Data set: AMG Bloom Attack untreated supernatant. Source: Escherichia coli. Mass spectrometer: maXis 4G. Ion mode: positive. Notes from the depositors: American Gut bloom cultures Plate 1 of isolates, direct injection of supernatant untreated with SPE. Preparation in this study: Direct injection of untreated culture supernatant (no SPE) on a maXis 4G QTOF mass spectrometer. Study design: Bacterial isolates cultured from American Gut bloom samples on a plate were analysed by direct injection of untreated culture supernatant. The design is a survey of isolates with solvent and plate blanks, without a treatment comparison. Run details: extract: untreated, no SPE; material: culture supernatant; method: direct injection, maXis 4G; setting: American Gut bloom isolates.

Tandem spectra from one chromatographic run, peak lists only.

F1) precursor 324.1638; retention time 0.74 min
#ProductMz | Int.
301.162 | 22
292.164 | 47
273.139 | 11
272.136 | 91
269.162 | 28
255.109 | 8
244.141 | 6
229.156 | 31
227.114 | 6
213.088 | 19
212.105 | 4
211.089 | 6
210.090 | 100
201.084 | 11
200.152 | 33
195.078 | 7
183.150 | 23
183.126 | 13
178.092 | 9
174.137 | 4
164.093 | 31
157.109 | 7
141.103 | 6
112.087 | 15
86.096 | 7

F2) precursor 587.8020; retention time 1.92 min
#ProductMz | Int.
587.800 | 100
586.293 | 4
579.298 | 4
578.795 | 4
528.272 | 11
479.746 | 6
372.191 | 3
244.126 | 12
244.095 | 6
227.067 | 3
226.120 | 9
226.086 | 3
218.121 | 7
217.119 | 72
209.095 | 5
195.112 | 6
181.096 | 4
147.079 | 4
129.102 | 21
120.081 | 3
116.071 | 3
101.106 | 4
86.095 | 11
84.081 | 27

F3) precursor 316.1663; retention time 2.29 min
#ProductMz | Int.
292.164 | 5
273.139 | 12
272.136 | 100
255.110 | 7
230.159 | 5
229.156 | 39
227.115 | 7
213.087 | 10
202.092 | 6
200.152 | 15
195.077 | 4
188.095 | 23
183.149 | 5
183.125 | 12
157.108 | 4
141.103 | 4
112.087 | 11
104.053 | 17

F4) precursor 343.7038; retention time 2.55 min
#ProductMz | Int.
311.184 | 10
230.159 | 11
229.156 | 100
217.134 | 4
215.134 | 4
214.130 | 29
197.104 | 8
186.136 | 11
183.150 | 6
169.109 | 16
157.108 | 5
156.095 | 19
155.081 | 6
142.098 | 34
127.086 | 8
120.081 | 9
112.087 | 11
86.097 | 4

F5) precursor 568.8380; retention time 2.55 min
#ProductMz | Int.
468.246 | 6
339.203 | 7
231.116 | 11
230.114 | 100
226.119 | 21
213.088 | 9
198.125 | 7
133.061 | 4
129.102 | 7
115.087 | 4
86.096 | 6

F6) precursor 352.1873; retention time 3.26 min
#ProductMz | Int.
352.186 | 47
236.113 | 14
235.108 | 100
194.120 | 11
179.118 | 31
123.055 | 6

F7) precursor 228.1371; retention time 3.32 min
#ProductMz | Int.
228.138 | 100
212.112 | 5
211.173 | 3
211.104 | 3
209.159 | 5
209.109 | 3
187.096 | 4
186.929 | 5
186.093 | 5
184.206 | 5
184.099 | 3
184.073 | 4
182.147 | 3
181.976 | 5
181.128 | 4
181.098 | 9
171.035 | 4
168.900 | 4
167.080 | 4
160.062 | 2
157.011 | 4
145.926 | 4
144.989 | 4
141.071 | 3
138.097 | 4
129.074 | 5
127.077 | 4
102.053 | 2

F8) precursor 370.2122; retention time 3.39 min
#ProductMz | Int.
302.133 | 18
301.131 | 62
274.138 | 21
273.136 | 100
273.083 | 4
242.141 | 5
230.159 | 4
229.156 | 59
211.143 | 5
207.060 | 4
206.057 | 51
188.045 | 10
183.149 | 10
179.062 | 5
178.062 | 80
160.049 | 8
86.097 | 17

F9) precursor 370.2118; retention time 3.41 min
#ProductMz | Int.
302.130 | 10
301.130 | 69
274.136 | 8
273.134 | 100
230.159 | 6
229.156 | 80
212.124 | 4
211.145 | 18
207.062 | 8
206.059 | 25
205.073 | 5
188.041 | 5
184.152 | 6
183.153 | 12
179.063 | 5
178.062 | 46
160.046 | 8
136.052 | 4
86.094 | 6

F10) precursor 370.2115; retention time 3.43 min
#ProductMz | Int.
357.118 | 12
301.130 | 83
274.149 | 12
273.136 | 100
251.040 | 11
247.940 | 15
231.155 | 11
230.162 | 13
229.160 | 38
229.135 | 21
227.125 | 13
215.142 | 12
211.148 | 25
206.056 | 62
205.147 | 13
198.107 | 11
188.043 | 12
187.933 | 10
183.148 | 11
179.063 | 32
178.062 | 88
169.073 | 13
160.049 | 19
142.023 | 10
132.106 | 19
116.069 | 12
86.095 | 23
84.084 | 13

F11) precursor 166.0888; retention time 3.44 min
#ProductMz | Int.
166.092 | 21
144.002 | 6
137.071 | 4
125.987 | 18
125.078 | 5
124.086 | 14
123.961 | 6
123.094 | 7
120.081 | 100
109.025 | 5
107.051 | 8
106.075 | 7
103.050 | 4
93.073 | 5
93.016 | 6
84.960 | 23

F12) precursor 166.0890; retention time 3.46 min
#ProductMz | Int.
166.089 | 28
162.008 | 7
153.069 | 9
147.090 | 9
147.073 | 10
139.125 | 13
138.104 | 6
137.110 | 8
136.081 | 7
131.050 | 13
125.091 | 4
124.088 | 40
123.091 | 8
122.088 | 6
121.089 | 8
120.082 | 100
106.080 | 10
106.063 | 7
103.056 | 5
102.973 | 19
93.071 | 12
84.963 | 15
83.017 | 10
79.054 | 7

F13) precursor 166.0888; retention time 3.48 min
#ProductMz | Int.
166.089 | 51
150.081 | 6
149.111 | 4
147.094 | 4
143.974 | 5
139.124 | 4
139.026 | 6
132.035 | 8
125.091 | 5
125.074 | 10
124.087 | 26
122.083 | 6
120.081 | 100
107.046 | 7
102.973 | 16
84.958 | 22

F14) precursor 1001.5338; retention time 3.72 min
#ProductMz | Int.
1001.545 | 8
629.362 | 11
628.354 | 14
627.349 | 48
620.314 | 5
619.310 | 5
591.324 | 5
472.252 | 11
399.194 | 5
384.229 | 22
383.230 | 100
302.154 | 4
286.183 | 13
245.125 | 7
240.164 | 5
229.156 | 34
217.136 | 9
184.140 | 4
155.082 | 9
136.078 | 9
127.086 | 6

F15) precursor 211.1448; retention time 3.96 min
#ProductMz | Int.
211.146 | 100
201.052 | 8
193.076 | 7
193.036 | 5
183.151 | 13
183.089 | 7
183.019 | 14
181.099 | 5
171.983 | 7
169.074 | 5
167.061 | 14
154.071 | 16
141.094 | 6
137.092 | 6
123.067 | 6
120.984 | 7
115.060 | 10
114.090 | 7
98.063 | 34
94.064 | 11
84.958 | 8
83.083 | 8

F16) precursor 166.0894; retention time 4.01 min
#ProductMz | Int.
166.092 | 21
162.006 | 12
161.064 | 4
149.060 | 9
147.038 | 4
145.070 | 5
145.001 | 5
143.992 | 12
139.090 | 4
131.051 | 7
124.086 | 14
121.085 | 9
120.981 | 5
120.082 | 100
112.054 | 5
107.050 | 4
106.033 | 6
84.959 | 15
79.058 | 7

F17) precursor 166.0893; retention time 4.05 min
#ProductMz | Int.
160.999 | 6
156.959 | 5
150.057 | 5
149.081 | 6
149.061 | 9
148.076 | 5
142.966 | 7
142.019 | 5
139.124 | 5
131.050 | 7
125.985 | 6
124.088 | 24
123.091 | 6
121.089 | 14
121.043 | 7
120.080 | 100
106.073 | 5
98.017 | 4
84.962 | 21

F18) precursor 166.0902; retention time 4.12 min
#ProductMz | Int.
166.093 | 63
149.104 | 9
149.068 | 8
149.032 | 5
148.092 | 13
146.991 | 5
143.997 | 7
125.036 | 8
124.089 | 61
123.094 | 13
123.060 | 7
121.087 | 8
120.081 | 100
119.912 | 13
103.051 | 12
84.959 | 36
83.975 | 8

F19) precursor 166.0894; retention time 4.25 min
#ProductMz | Int.
161.997 | 6
150.067 | 4
144.996 | 7
126.075 | 5
125.988 | 5
125.089 | 10
124.086 | 56
124.038 | 5
123.097 | 9
120.082 | 100
106.075 | 5
103.053 | 15
102.973 | 5
84.958 | 22
83.071 | 9
83.060 | 8

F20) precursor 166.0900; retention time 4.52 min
#ProductMz | Int.
160.998 | 11
148.101 | 10
147.090 | 11
137.098 | 11
125.989 | 21
125.093 | 17
124.086 | 73
124.055 | 7
123.097 | 11
122.084 | 8
120.081 | 100
120.046 | 11
107.051 | 15
106.073 | 17
105.067 | 14
105.028 | 12
103.048 | 6
91.052 | 10
85.048 | 7
84.960 | 22
81.043 | 10

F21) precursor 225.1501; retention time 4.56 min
#ProductMz | Int.
225.150 | 100
207.121 | 5
200.974 | 19
184.955 | 7
176.084 | 7
166.079 | 7
164.082 | 9
161.976 | 10
159.966 | 7
151.154 | 7
151.112 | 7
123.073 | 5
116.964 | 6
115.035 | 7

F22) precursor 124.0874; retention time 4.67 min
#ProductMz | Int.
124.089 | 100
106.075 | 14
100.950 | 3
99.954 | 3
84.958 | 7
84.051 | 2
83.059 | 4

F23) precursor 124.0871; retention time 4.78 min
#ProductMz | Int.
124.089 | 100
107.052 | 2
106.072 | 12
94.029 | 3
83.059 | 2

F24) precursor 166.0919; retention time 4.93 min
#ProductMz | Int.
155.035 | 5
152.097 | 6
149.086 | 5
149.058 | 10
147.086 | 4
141.047 | 5
125.999 | 5
125.077 | 8
124.085 | 25
120.080 | 100
105.069 | 4
103.048 | 9
102.972 | 6
84.961 | 21

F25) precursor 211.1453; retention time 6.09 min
#ProductMz | Int.
211.142 | 100
192.100 | 7
183.145 | 13
169.074 | 5
152.086 | 8
151.084 | 5
151.059 | 4
138.121 | 17
113.059 | 5
86.093 | 8
86.061 | 8

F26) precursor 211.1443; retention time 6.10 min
#ProductMz | Int.
211.148 | 100
208.043 | 12
197.078 | 8
183.150 | 7
175.050 | 9
170.080 | 6
169.078 | 24
166.042 | 7
150.065 | 8
138.144 | 7
138.074 | 7
128.091 | 10
86.095 | 21
86.062 | 9

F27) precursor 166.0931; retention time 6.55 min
#ProductMz | Int.
151.074 | 7
149.091 | 6
143.993 | 11
125.977 | 5
125.092 | 18
124.087 | 85
120.080 | 100
120.048 | 7
107.054 | 6
103.046 | 6
84.959 | 7
80.939 | 7

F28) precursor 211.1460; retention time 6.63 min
#ProductMz | Int.
195.094 | 23
194.141 | 28
192.115 | 25
189.029 | 29
186.934 | 21
184.993 | 24
183.142 | 29
180.094 | 25
175.042 | 37
168.076 | 100
152.081 | 34
151.121 | 27
139.106 | 22
86.097 | 79
80.944 | 17

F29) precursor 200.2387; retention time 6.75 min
#ProductMz | Int.
200.240 | 100
170.082 | 8
164.928 | 4
163.087 | 10
153.960 | 6
153.051 | 7
151.071 | 10
130.131 | 9
119.063 | 7
118.942 | 8
82.940 | 9

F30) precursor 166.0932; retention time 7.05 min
#ProductMz | Int.
164.089 | 5
149.029 | 5
148.088 | 5
126.079 | 12
125.095 | 6
125.075 | 10
124.087 | 100
123.054 | 5
122.085 | 6
121.085 | 14
120.080 | 65
107.970 | 5
103.061 | 7
84.043 | 6
83.053 | 4

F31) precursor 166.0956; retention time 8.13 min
#ProductMz | Int.
166.098 | 100
149.060 | 8
148.085 | 6
125.088 | 9
124.086 | 89
121.081 | 6
120.081 | 58
107.062 | 10

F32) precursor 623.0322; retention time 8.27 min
#ProductMz | Int.
623.033 | 85
558.018 | 34
540.007 | 58
477.990 | 33
475.993 | 38
455.992 | 19
413.973 | 30
393.972 | 31
391.985 | 15
353.957 | 16
352.946 | 18
351.959 | 27
331.953 | 31
311.948 | 18
290.927 | 17
289.940 | 22
287.946 | 31
269.944 | 16
267.941 | 19
254.937 | 17
247.932 | 26
246.917 | 19
245.937 | 100
243.939 | 46
212.916 | 23
210.922 | 20
204.975 | 21
182.967 | 16

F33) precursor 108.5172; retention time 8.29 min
#ProductMz | Int.
93.957 | 100
93.046 | 89

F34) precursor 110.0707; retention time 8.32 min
#ProductMz | Int.
110.071 | 100
107.015 | 13
106.014 | 19
100.015 | 6
97.006 | 13
93.044 | 6
89.004 | 7
88.006 | 14

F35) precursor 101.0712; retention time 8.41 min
#ProductMz | Int.
101.110 | 9
101.071 | 100
100.076 | 6

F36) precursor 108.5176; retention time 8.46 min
#ProductMz | Int.
105.016 | 100
80.049 | 73

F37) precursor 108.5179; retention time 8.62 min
#ProductMz | Int.
108.089 | 45
108.066 | 100
108.037 | 29

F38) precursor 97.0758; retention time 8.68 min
#ProductMz | Int.
97.076 | 100
96.923 | 5
96.044 | 11

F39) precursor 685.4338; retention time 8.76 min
#ProductMz | Int.
685.432 | 100
644.443 | 6
621.066 | 5
583.153 | 6
572.524 | 5
549.491 | 6
549.434 | 5
547.461 | 7
383.268 | 7
329.175 | 6
272.148 | 7
268.271 | 5
233.111 | 5
230.133 | 7
230.113 | 5
200.252 | 7
186.901 | 5
185.884 | 4
150.929 | 7
137.110 | 5
124.936 | 5
124.093 | 5
110.071 | 5
108.087 | 5
107.084 | 5
97.085 | 7
95.085 | 5
87.045 | 6

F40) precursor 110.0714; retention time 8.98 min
#ProductMz | Int.
110.071 | 100
83.056 | 5

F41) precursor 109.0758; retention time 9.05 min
#ProductMz | Int.
109.074 | 100
92.046 | 5
82.065 | 4

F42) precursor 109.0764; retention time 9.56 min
#ProductMz | Int.
109.077 | 100
97.013 | 7

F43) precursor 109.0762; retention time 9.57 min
#ProductMz | Int.
109.077 | 100
88.002 | 11

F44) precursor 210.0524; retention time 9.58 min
#ProductMz | Int.
210.050 | 100
168.068 | 7
164.071 | 10
150.068 | 10
119.060 | 9
110.046 | 4
94.073 | 5
82.943 | 13
80.949 | 4

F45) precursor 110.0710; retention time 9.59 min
#ProductMz | Int.
110.074 | 100
97.008 | 17
93.045 | 8
92.044 | 6
88.009 | 19

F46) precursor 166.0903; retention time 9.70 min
#ProductMz | Int.
166.093 | 32
124.086 | 17
121.084 | 8
120.081 | 100

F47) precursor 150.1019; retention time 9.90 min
#ProductMz | Int.
150.104 | 100
133.026 | 5
125.108 | 10
123.080 | 8
120.082 | 8
107.051 | 5
103.055 | 15
90.975 | 4
82.946 | 7
80.947 | 15

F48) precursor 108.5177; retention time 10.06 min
#ProductMz | Int.
107.013 | 11
106.014 | 17
105.017 | 14
99.944 | 5
99.016 | 6
98.015 | 25
97.011 | 17
96.010 | 100
95.030 | 5
94.009 | 5
88.007 | 9
87.028 | 6
87.005 | 60
78.998 | 4
78.088 | 4
77.999 | 9

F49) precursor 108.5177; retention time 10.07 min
#ProductMz | Int.
106.015 | 6
105.014 | 12
98.013 | 8
97.010 | 14
96.010 | 75
95.011 | 13
88.004 | 6
87.004 | 100
86.007 | 8
77.998 | 4

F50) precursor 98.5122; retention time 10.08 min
#ProductMz | Int.
97.009 | 19
96.009 | 100
90.948 | 5
88.004 | 5
87.004 | 66
77.999 | 4

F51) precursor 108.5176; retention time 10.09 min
#ProductMz | Int.
105.014 | 10
96.010 | 100
95.011 | 17
87.004 | 91
86.006 | 9
77.999 | 12
